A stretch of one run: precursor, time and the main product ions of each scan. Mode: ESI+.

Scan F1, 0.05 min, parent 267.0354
{[73.047, 100]|[91.058, 93]|[114.074, 4]|[211.027, 6]|[225.042, 7]|[227.023, 12]|[229.001, 36]|[240.947, 4]|[247.013, 6]|[248.988, 4]|[251.004, 8]|[252.984, 27]|[265.020, 22]|[267.035, 21]}

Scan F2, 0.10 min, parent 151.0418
{[67.055, 36]|[73.047, 31]|[75.044, 24]|[81.070, 56]|[91.058, 31]|[93.055, 25]|[95.050, 24]|[95.085, 59]|[100.936, 50]|[105.070, 38]|[109.065, 66]|[109.101, 31]|[123.080, 42]|[151.041, 100]}

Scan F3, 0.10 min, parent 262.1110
{[73.047, 47]|[91.058, 56]|[221.085, 6]|[224.274, 7]|[239.070, 7]|[239.095, 100]|[239.123, 5]}

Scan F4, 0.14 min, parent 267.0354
{[73.047, 100]|[91.058, 93]|[114.074, 4]|[211.027, 7]|[225.042, 7]|[227.022, 12]|[229.001, 38]|[240.946, 4]|[247.012, 5]|[250.971, 4]|[251.004, 8]|[252.983, 26]|[265.020, 23]|[267.035, 23]}

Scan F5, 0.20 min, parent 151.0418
{[75.044, 41]|[79.055, 28]|[81.070, 41]|[91.058, 55]|[93.055, 62]|[93.070, 23]|[95.086, 69]|[100.936, 50]|[105.070, 32]|[109.065, 52]|[109.102, 36]|[123.044, 25]|[123.081, 56]|[151.041, 100]}

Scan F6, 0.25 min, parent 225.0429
{[58.019, 1]|[73.047, 3]|[75.044, 2]|[91.058, 3]|[93.054, 2]|[161.831, 1]|[201.245, 1]|[209.011, 3]|[209.031, 2]|[211.009, 2]|[225.043, 100]}

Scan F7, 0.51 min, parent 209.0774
{[140.056, 7]|[158.066, 47]|[162.994, 9]|[168.051, 7]|[176.077, 27]|[181.082, 2]|[186.010, 2]|[186.061, 100]|[204.072, 21]|[209.078, 5]}

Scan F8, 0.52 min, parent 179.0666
{[115.024, 13]|[133.035, 74]|[138.040, 5]|[151.045, 39]|[156.051, 100]|[174.025, 15]|[174.061, 39]|[179.065, 11]}

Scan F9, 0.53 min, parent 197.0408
{[143.030, 3]|[156.015, 9]|[156.051, 6]|[163.995, 16]|[173.980, 4]|[174.025, 100]|[174.061, 10]|[179.030, 5]|[179.106, 4]|[190.989, 5]|[191.990, 53]|[192.035, 53]|[192.072, 3]|[197.041, 75]}

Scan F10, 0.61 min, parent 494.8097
{[111.053, 4]|[112.896, 19]|[114.893, 10]|[189.004, 72]|[204.978, 100]|[221.173, 9]|[301.693, 4]|[303.326, 6]|[313.051, 8]|[344.998, 26]|[415.284, 4]|[419.509, 5]|[427.695, 4]|[449.345, 4]}

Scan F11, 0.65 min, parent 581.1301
{[104.993, 6]|[112.896, 10]|[114.894, 5]|[120.988, 4]|[186.917, 7]|[226.909, 14]|[270.898, 5]|[283.040, 20]|[312.911, 7]|[313.050, 100]|[329.024, 19]|[344.998, 7]|[389.054, 4]|[419.067, 4]}

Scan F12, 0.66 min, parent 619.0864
{[112.896, 8]|[114.894, 3]|[196.869, 5]|[216.866, 17]|[303.331, 4]|[313.050, 16]|[329.024, 100]|[348.756, 2]}

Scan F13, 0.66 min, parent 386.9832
{[96.922, 11]|[112.896, 5]|[114.893, 3]|[186.917, 2]|[196.869, 2]|[212.844, 2]|[224.918, 2]|[242.928, 3]|[283.040, 7]|[313.051, 33]|[329.024, 100]}

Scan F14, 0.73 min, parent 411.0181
{[129.016, 35]|[142.939, 15]|[182.976, 7]|[185.042, 42]|[208.992, 8]|[219.930, 13]|[242.998, 12]|[266.969, 7]|[266.998, 34]|[291.069, 100]|[301.669, 4]|[313.008, 6]|[313.051, 15]|[402.796, 5]}

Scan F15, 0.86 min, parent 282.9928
{[80.946, 5]|[98.957, 2]|[116.966, 11]|[130.982, 39]|[144.998, 100]|[153.998, 2]|[168.014, 3]|[211.008, 11]|[219.812, 3]|[220.993, 2]|[239.003, 6]|[264.982, 5]|[266.999, 4]|[268.978, 27]}

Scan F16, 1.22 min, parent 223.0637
{[80.873, 15]|[85.119, 15]|[93.071, 28]|[120.081, 100]|[163.075, 27]|[207.031, 24]|[223.064, 57]}

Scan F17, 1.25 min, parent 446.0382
{[60.081, 14]|[81.045, 4]|[218.233, 6]|[230.911, 15]|[246.046, 7]|[257.922, 44]|[261.032, 6]|[291.984, 10]|[324.964, 100]|[324.999, 2]|[342.975, 5]|[402.048, 28]}

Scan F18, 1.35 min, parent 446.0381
{[60.082, 12]|[118.051, 3]|[218.216, 12]|[230.911, 12]|[245.295, 4]|[246.045, 6]|[257.922, 46]|[261.033, 13]|[291.985, 10]|[324.964, 100]|[342.975, 6]|[402.046, 28]|[426.343, 4]}

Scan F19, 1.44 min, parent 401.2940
{[50.274, 6]|[68.298, 6]|[74.097, 100]|[83.518, 8]|[85.353, 7]|[147.747, 7]|[183.162, 11]|[255.043, 28]}

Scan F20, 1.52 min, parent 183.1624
{[57.071, 7]|[72.938, 5]|[74.097, 100]|[81.070, 4]|[95.086, 4]|[113.964, 16]|[116.966, 5]|[123.080, 5]|[131.974, 11]|[139.982, 6]|[140.983, 4]|[155.975, 10]|[159.946, 4]|[177.956, 5]}

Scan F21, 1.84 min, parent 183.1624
{[57.071, 6]|[72.938, 4]|[74.097, 100]|[95.086, 4]|[102.949, 5]|[113.964, 24]|[116.967, 5]|[123.045, 5]|[131.975, 11]|[132.959, 6]|[140.983, 4]|[155.975, 9]|[165.091, 4]|[177.955, 4]}

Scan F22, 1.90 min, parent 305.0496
{[57.071, 14]|[74.097, 100]|[117.896, 7]|[148.835, 6]|[207.133, 7]|[208.031, 5]|[221.081, 12]|[231.960, 12]|[287.083, 7]}

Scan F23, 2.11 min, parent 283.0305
{[89.060, 58]|[133.086, 17]|[137.042, 7]|[187.912, 7]|[200.937, 13]|[266.999, 12]|[268.978, 100]}

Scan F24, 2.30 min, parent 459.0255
{[57.071, 10]|[74.097, 100]|[135.044, 4]|[184.960, 11]}

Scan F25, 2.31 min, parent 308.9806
{[76.022, 5]|[107.060, 5]|[113.073, 5]|[122.027, 29]|[123.030, 9]|[185.963, 6]|[186.958, 71]|[187.961, 100]|[218.933, 20]|[303.322, 6]}

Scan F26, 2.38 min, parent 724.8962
{[95.043, 5]|[111.915, 4]|[122.027, 57]|[200.955, 100]|[202.953, 79]|[220.972, 10]|[604.671, 5]|[622.957, 5]}

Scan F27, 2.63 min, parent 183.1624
{[56.943, 7]|[57.071, 9]|[72.938, 12]|[74.097, 100]|[97.969, 6]|[113.964, 43]|[117.966, 5]|[123.081, 5]|[131.974, 18]|[132.959, 8]|[139.982, 5]|[155.975, 12]|[159.946, 5]|[159.969, 10]}

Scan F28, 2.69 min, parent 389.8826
{[92.017, 24]|[110.027, 100]|[112.023, 2]|[218.002, 5]|[266.866, 5]|[280.863, 51]}

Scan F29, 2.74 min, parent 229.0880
{[58.066, 8]|[59.074, 9]|[60.081, 27]|[99.014, 9]|[125.017, 4]|[126.025, 97]|[127.033, 9]|[152.004, 14]|[157.067, 8]|[170.014, 4]|[170.075, 40]|[185.098, 100]|[186.954, 12]|[229.086, 5]}

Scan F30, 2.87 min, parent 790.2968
{[172.097, 3]|[195.059, 4]|[196.097, 9]|[241.065, 6]|[241.097, 7]|[255.113, 44]|[283.108, 25]|[291.136, 5]|[301.118, 100]|[303.329, 10]|[351.155, 8]|[472.206, 18]|[523.095, 4]|[564.951, 4]}

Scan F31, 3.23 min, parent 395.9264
{[70.066, 35]|[116.071, 64]|[280.863, 100]|[395.927, 3]}

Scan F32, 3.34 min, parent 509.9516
{[60.081, 23]|[68.050, 2]|[69.058, 3]|[74.097, 4]|[126.025, 9]|[127.033, 100]|[185.098, 45]|[186.106, 15]|[230.096, 6]|[280.862, 19]|[365.803, 2]|[406.889, 6]|[465.963, 13]}

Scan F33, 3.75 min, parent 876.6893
{[105.001, 6]|[122.027, 73]|[278.865, 41]|[280.863, 100]|[282.860, 26]|[480.039, 6]|[523.078, 7]}

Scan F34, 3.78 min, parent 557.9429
{[56.050, 100]|[102.055, 20]|[232.081, 10]|[278.087, 15]|[280.864, 26]|[303.331, 13]|[483.866, 5]|[557.941, 9]}

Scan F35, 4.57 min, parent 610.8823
{[84.045, 15]|[86.900, 5]|[94.919, 5]|[122.027, 16]|[130.050, 10]|[226.287, 5]|[280.863, 100]|[366.225, 5]}

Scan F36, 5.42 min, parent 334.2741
{[194.190, 57]|[303.340, 4]|[334.273, 100]}

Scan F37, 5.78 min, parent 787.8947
{[58.996, 10]|[76.022, 100]|[84.045, 9]|[116.017, 20]|[130.050, 13]|[144.012, 11]|[145.061, 13]|[162.022, 64]|[179.049, 65]|[233.059, 24]|[302.964, 10]|[320.976, 10]|[399.887, 12]|[401.890, 14]}

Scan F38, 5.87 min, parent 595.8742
{[70.066, 52]|[116.071, 100]|[242.058, 12]|[274.970, 7]|[276.970, 3]|[302.965, 7]|[304.964, 4]|[320.977, 12]|[322.973, 7]|[382.891, 3]|[383.884, 3]|[384.889, 5]|[399.891, 6]|[401.893, 16]}

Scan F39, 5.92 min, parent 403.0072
{[74.097, 5]|[125.936, 14]|[129.031, 10]|[171.975, 17]|[186.997, 21]|[200.999, 4]|[201.985, 10]|[217.009, 100]|[303.346, 4]}

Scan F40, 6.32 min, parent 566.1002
{[160.043, 50]|[192.069, 20]|[220.041, 7]|[220.064, 100]|[296.859, 4]|[544.722, 4]}

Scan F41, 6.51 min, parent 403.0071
{[74.097, 5]|[85.958, 4]|[125.935, 4]|[139.996, 4]|[142.939, 100]|[157.994, 6]|[169.023, 20]|[201.985, 4]|[217.008, 28]|[218.211, 19]|[279.061, 4]|[303.341, 6]}

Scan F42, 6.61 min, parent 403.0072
{[60.052, 4]|[125.936, 6]|[142.939, 100]|[169.024, 16]|[171.974, 5]|[172.010, 4]|[173.019, 7]|[186.998, 6]|[217.009, 22]|[218.215, 22]|[279.063, 6]|[303.325, 7]|[381.062, 5]}

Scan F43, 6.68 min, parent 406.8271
{[91.018, 15]|[92.026, 20]|[119.013, 15]|[120.021, 55]|[121.029, 14]|[122.036, 21]|[150.031, 55]|[215.942, 21]|[217.939, 21]|[352.793, 29]|[370.803, 100]|[375.809, 32]|[393.819, 35]|[401.822, 14]}

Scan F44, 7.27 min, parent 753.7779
{[95.013, 3]|[141.018, 4]|[177.040, 8]|[220.194, 2]|[278.865, 26]|[280.863, 100]|[282.861, 24]}

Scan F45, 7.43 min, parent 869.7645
{[119.078, 5]|[127.033, 100]|[165.022, 5]|[196.244, 5]|[278.864, 11]|[280.864, 33]|[282.861, 9]|[301.022, 5]|[326.960, 6]|[404.890, 7]|[406.886, 25]|[408.885, 5]|[465.958, 10]|[719.932, 5]}

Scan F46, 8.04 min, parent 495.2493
{[57.071, 10]|[74.097, 100]|[217.998, 16]|[218.024, 15]|[268.096, 12]|[303.335, 11]|[362.139, 33]}

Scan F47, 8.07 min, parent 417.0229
{[62.982, 2]|[74.097, 2]|[125.936, 16]|[129.031, 12]|[170.966, 11]|[172.011, 57]|[187.034, 19]|[216.000, 18]|[217.263, 12]|[231.024, 100]|[293.075, 16]|[417.023, 2]}

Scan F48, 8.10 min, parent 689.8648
{[82.066, 4]|[92.017, 6]|[148.043, 69]|[208.064, 100]|[210.061, 5]|[242.058, 10]|[276.968, 4]|[304.967, 4]|[320.976, 4]|[321.967, 5]|[322.973, 11]|[383.879, 4]|[401.892, 12]|[403.892, 3]}

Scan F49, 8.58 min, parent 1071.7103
{[127.033, 100]|[280.864, 6]|[282.862, 3]|[303.316, 7]|[304.965, 3]|[320.977, 3]|[322.973, 6]|[401.892, 10]|[403.891, 4]|[406.887, 12]|[408.887, 4]|[665.903, 6]|[667.903, 9]|[947.759, 4]}

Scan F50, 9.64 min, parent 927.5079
{[184.073, 7]|[217.221, 22]|[217.247, 8]|[273.793, 4]|[303.317, 10]|[390.471, 5]|[575.279, 18]|[593.293, 22]|[858.139, 5]|[927.506, 100]}

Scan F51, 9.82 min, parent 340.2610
{[57.071, 13]|[74.097, 100]|[95.086, 2]|[98.985, 42]|[155.046, 3]|[217.261, 13]|[303.327, 4]}

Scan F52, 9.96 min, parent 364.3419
{[54.949, 6]|[57.071, 11]|[66.953, 5]|[74.097, 100]|[168.176, 6]|[303.339, 13]}

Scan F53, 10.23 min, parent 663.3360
{[57.071, 4]|[142.939, 3]|[184.074, 5]|[216.808, 20]|[252.986, 3]|[303.312, 3]|[543.384, 20]|[663.336, 100]}

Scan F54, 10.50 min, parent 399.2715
{[74.097, 9]|[303.327, 5]|[315.155, 14]|[399.268, 100]}

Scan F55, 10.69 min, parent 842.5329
{[60.081, 4]|[86.097, 21]|[125.000, 10]|[184.073, 100]}

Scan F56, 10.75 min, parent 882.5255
{[69.070, 3]|[71.073, 3]|[86.097, 35]|[91.055, 3]|[123.975, 3]|[125.000, 3]|[146.982, 10]|[165.209, 2]|[184.073, 15]|[397.235, 4]|[532.025, 2]|[655.742, 3]|[699.459, 100]|[823.441, 3]}

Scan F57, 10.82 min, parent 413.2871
{[58.899, 4]|[74.097, 12]|[137.030, 5]|[137.063, 5]|[184.074, 6]|[249.274, 5]|[268.904, 5]|[303.298, 6]|[303.334, 16]|[389.099, 5]|[413.284, 100]}

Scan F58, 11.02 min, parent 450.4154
{[57.071, 13]|[74.097, 100]|[89.060, 2]|[217.152, 16]|[260.101, 2]|[303.320, 4]}

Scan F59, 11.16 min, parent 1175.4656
{[455.224, 8]|[456.229, 6]|[457.237, 8]|[483.218, 16]|[484.225, 12]|[485.233, 11]|[511.213, 14]|[512.216, 8]|[513.228, 18]|[529.222, 9]|[545.253, 8]|[587.229, 62]|[588.232, 44]|[589.242, 100]}

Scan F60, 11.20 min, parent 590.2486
{[74.097, 5]|[303.316, 3]|[457.236, 5]|[458.242, 15]|[484.225, 7]|[485.234, 8]|[486.238, 17]|[487.243, 4]|[499.206, 4]|[502.232, 5]|[514.230, 22]|[530.225, 12]|[546.258, 13]|[590.247, 100]}

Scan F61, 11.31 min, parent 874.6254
{[74.097, 100]|[75.100, 16]|[95.051, 4]|[169.013, 3]|[267.138, 3]|[303.340, 11]|[647.243, 4]}

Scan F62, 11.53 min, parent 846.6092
{[74.097, 100]|[128.910, 5]|[184.073, 13]|[269.988, 6]|[303.340, 11]|[598.706, 6]|[630.376, 6]}

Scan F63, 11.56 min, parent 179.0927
{[56.014, 21]|[68.050, 4]|[71.971, 3]|[95.061, 24]|[96.057, 4]|[97.040, 17]|[110.072, 5]|[120.056, 4]|[136.088, 5]|[137.082, 100]|[138.066, 4]|[161.082, 4]}

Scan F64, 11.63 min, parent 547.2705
{[216.928, 7]|[216.955, 11]|[303.312, 4]|[447.181, 3]|[461.196, 4]|[473.195, 15]|[475.213, 6]|[476.213, 5]|[489.230, 6]|[504.251, 9]|[516.256, 5]|[519.280, 5]|[532.248, 4]|[547.271, 100]}

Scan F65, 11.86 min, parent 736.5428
{[57.071, 13]|[74.097, 100]|[208.994, 2]|[236.149, 5]|[303.317, 5]|[303.353, 3]|[383.138, 2]|[439.204, 5]|[446.658, 2]|[495.268, 11]|[551.330, 5]|[552.855, 2]|[607.394, 4]}

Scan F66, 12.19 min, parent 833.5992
{[84.054, 3]|[89.114, 3]|[89.964, 3]|[143.971, 3]|[184.074, 17]|[303.311, 5]|[303.349, 5]|[327.341, 3]|[402.298, 23]|[706.397, 5]|[706.537, 100]|[833.588, 6]}

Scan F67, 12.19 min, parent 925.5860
{[67.055, 4]|[85.029, 5]|[91.040, 5]|[165.871, 4]|[303.321, 8]|[347.091, 4]|[405.137, 8]|[521.301, 6]|[645.340, 11]|[659.358, 5]|[669.356, 4]|[683.359, 20]|[925.587, 100]}

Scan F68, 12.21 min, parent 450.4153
{[57.071, 12]|[74.097, 100]|[139.134, 6]|[239.269, 6]|[263.712, 6]|[303.318, 15]}

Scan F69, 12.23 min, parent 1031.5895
{[91.039, 4]|[97.029, 3]|[107.064, 4]|[347.094, 3]|[405.137, 5]|[421.129, 3]|[497.309, 8]|[543.249, 2]|[545.309, 5]|[659.361, 27]|[707.359, 15]|[801.546, 6]|[963.601, 100]}

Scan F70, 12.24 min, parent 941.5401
{[484.198, 3]|[499.209, 4]|[505.217, 3]|[527.205, 100]|[549.208, 4]|[559.233, 26]|[571.198, 3]|[581.239, 49]|[603.221, 4]|[631.216, 5]|[659.363, 3]|[707.534, 4]|[859.536, 11]|[881.505, 9]}

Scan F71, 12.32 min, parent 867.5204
{[61.029, 4]|[71.086, 4]|[73.029, 4]|[85.029, 5]|[85.102, 3]|[91.040, 5]|[95.086, 4]|[97.029, 4]|[259.079, 4]|[299.072, 4]|[313.273, 5]|[497.308, 33]|[543.292, 14]|[799.533, 100]}

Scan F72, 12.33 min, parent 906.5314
{[73.029, 4]|[85.029, 4]|[91.039, 4]|[95.086, 4]|[97.029, 4]|[178.075, 3]|[236.144, 3]|[497.309, 30]|[543.290, 11]|[799.533, 100]}

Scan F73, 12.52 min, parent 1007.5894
{[85.029, 3]|[91.039, 3]|[97.029, 3]|[303.345, 3]|[347.098, 3]|[405.140, 7]|[497.306, 4]|[521.308, 3]|[657.344, 6]|[659.362, 11]|[683.362, 15]|[685.378, 10]|[777.550, 7]|[939.602, 100]}

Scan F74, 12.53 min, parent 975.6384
{[76.073, 2]|[145.851, 2]|[292.853, 2]|[301.283, 2]|[303.319, 3]|[347.097, 3]|[365.106, 3]|[533.272, 3]|[540.169, 2]|[695.322, 3]|[699.430, 3]|[720.895, 2]|[813.585, 31]|[975.638, 100]}

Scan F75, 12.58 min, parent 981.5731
{[85.029, 3]|[91.040, 5]|[97.029, 4]|[276.105, 3]|[347.090, 4]|[405.135, 4]|[495.295, 4]|[523.325, 4]|[631.335, 4]|[657.346, 16]|[659.356, 12]|[685.387, 11]|[751.527, 5]|[913.585, 100]}

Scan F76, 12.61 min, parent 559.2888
{[60.045, 7]|[142.939, 10]|[209.160, 3]|[439.338, 16]|[479.330, 3]|[541.506, 3]|[559.289, 100]}

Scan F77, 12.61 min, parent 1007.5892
{[85.029, 5]|[91.039, 3]|[97.029, 3]|[127.039, 2]|[303.339, 2]|[347.095, 4]|[405.137, 5]|[421.132, 3]|[497.307, 4]|[521.310, 8]|[659.361, 14]|[683.360, 22]|[777.550, 6]|[939.601, 100]}

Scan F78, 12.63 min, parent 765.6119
{[74.097, 4]|[85.029, 11]|[120.004, 6]|[216.789, 14]|[216.815, 4]|[303.313, 4]|[303.345, 3]|[402.297, 25]|[413.237, 5]|[427.252, 9]|[667.459, 11]|[697.468, 11]|[706.398, 5]|[706.537, 100]}

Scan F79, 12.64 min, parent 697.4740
{[62.982, 11]|[116.008, 7]|[120.004, 29]|[284.196, 13]|[285.180, 22]|[298.210, 5]|[299.195, 5]|[312.227, 11]|[367.233, 4]|[413.238, 22]|[427.254, 89]|[457.266, 7]|[667.464, 100]|[697.473, 56]}

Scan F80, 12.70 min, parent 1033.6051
{[85.029, 4]|[91.039, 3]|[97.029, 3]|[303.336, 3]|[405.135, 6]|[421.128, 3]|[497.307, 5]|[547.328, 8]|[659.362, 12]|[709.376, 23]|[803.556, 4]|[965.617, 100]}

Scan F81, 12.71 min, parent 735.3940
{[72.875, 2]|[74.097, 4]|[156.923, 3]|[217.783, 6]|[217.810, 8]|[439.922, 3]|[615.446, 28]|[645.797, 3]|[735.395, 100]}

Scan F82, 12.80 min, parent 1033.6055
{[81.070, 2]|[85.029, 3]|[91.039, 3]|[303.310, 4]|[303.347, 4]|[347.095, 4]|[353.141, 2]|[405.135, 4]|[497.310, 4]|[547.320, 6]|[659.358, 13]|[709.377, 21]|[803.564, 5]|[965.618, 100]}

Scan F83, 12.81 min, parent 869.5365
{[61.029, 3]|[67.055, 2]|[73.029, 4]|[81.070, 3]|[85.029, 5]|[89.058, 4]|[91.040, 3]|[93.070, 2]|[95.086, 3]|[97.029, 3]|[299.072, 3]|[497.308, 16]|[545.308, 24]|[801.549, 100]}

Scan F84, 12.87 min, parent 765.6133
{[55.068, 4]|[113.947, 3]|[197.848, 4]|[402.297, 30]|[692.830, 4]|[706.398, 6]|[706.536, 100]}

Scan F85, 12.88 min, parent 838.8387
{[64.996, 4]|[74.097, 6]|[75.097, 4]|[90.977, 41]|[129.988, 5]|[158.964, 46]|[226.951, 100]|[303.323, 12]|[362.927, 16]|[396.877, 5]|[729.481, 5]}

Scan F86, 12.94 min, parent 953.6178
{[85.029, 6]|[87.120, 4]|[160.192, 4]|[303.311, 6]|[347.097, 5]|[405.137, 6]|[509.312, 7]|[523.322, 6]|[571.230, 4]|[671.356, 13]|[685.372, 17]|[765.367, 5]|[791.562, 9]|[953.617, 100]}

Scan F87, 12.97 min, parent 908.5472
{[71.086, 3]|[73.029, 4]|[81.034, 3]|[81.071, 3]|[85.029, 5]|[89.059, 4]|[91.040, 4]|[95.086, 3]|[97.029, 4]|[243.085, 3]|[313.273, 4]|[497.308, 28]|[545.311, 11]|[801.549, 100]}

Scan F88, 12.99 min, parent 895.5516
{[73.029, 5]|[81.070, 3]|[85.029, 5]|[91.040, 5]|[91.949, 4]|[95.086, 3]|[97.029, 5]|[299.071, 3]|[339.293, 3]|[497.309, 6]|[523.326, 23]|[545.307, 12]|[571.324, 7]|[827.564, 100]}

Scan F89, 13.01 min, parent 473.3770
{[74.097, 100]|[272.782, 11]|[295.323, 11]}

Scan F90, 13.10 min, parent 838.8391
{[62.061, 5]|[66.061, 5]|[74.097, 6]|[90.977, 43]|[158.964, 59]|[169.143, 4]|[216.886, 32]|[226.952, 100]|[294.940, 8]|[303.319, 9]|[319.006, 5]|[362.925, 17]|[430.917, 6]|[516.298, 5]}

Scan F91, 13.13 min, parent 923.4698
{[104.993, 10]|[143.171, 4]|[160.983, 10]|[279.047, 10]|[299.196, 6]|[301.209, 5]|[303.312, 4]|[303.343, 5]|[505.237, 7]|[513.249, 6]|[531.252, 19]|[533.269, 12]|[559.289, 8]|[787.495, 100]}

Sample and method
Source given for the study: environmental samples
Mass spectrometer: Q Exactive HF
Study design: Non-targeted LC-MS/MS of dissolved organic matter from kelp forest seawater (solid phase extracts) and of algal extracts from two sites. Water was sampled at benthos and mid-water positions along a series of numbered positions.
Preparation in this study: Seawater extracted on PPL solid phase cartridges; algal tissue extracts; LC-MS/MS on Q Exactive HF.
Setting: kelp forest site 1
Material: algal tissue extract
Data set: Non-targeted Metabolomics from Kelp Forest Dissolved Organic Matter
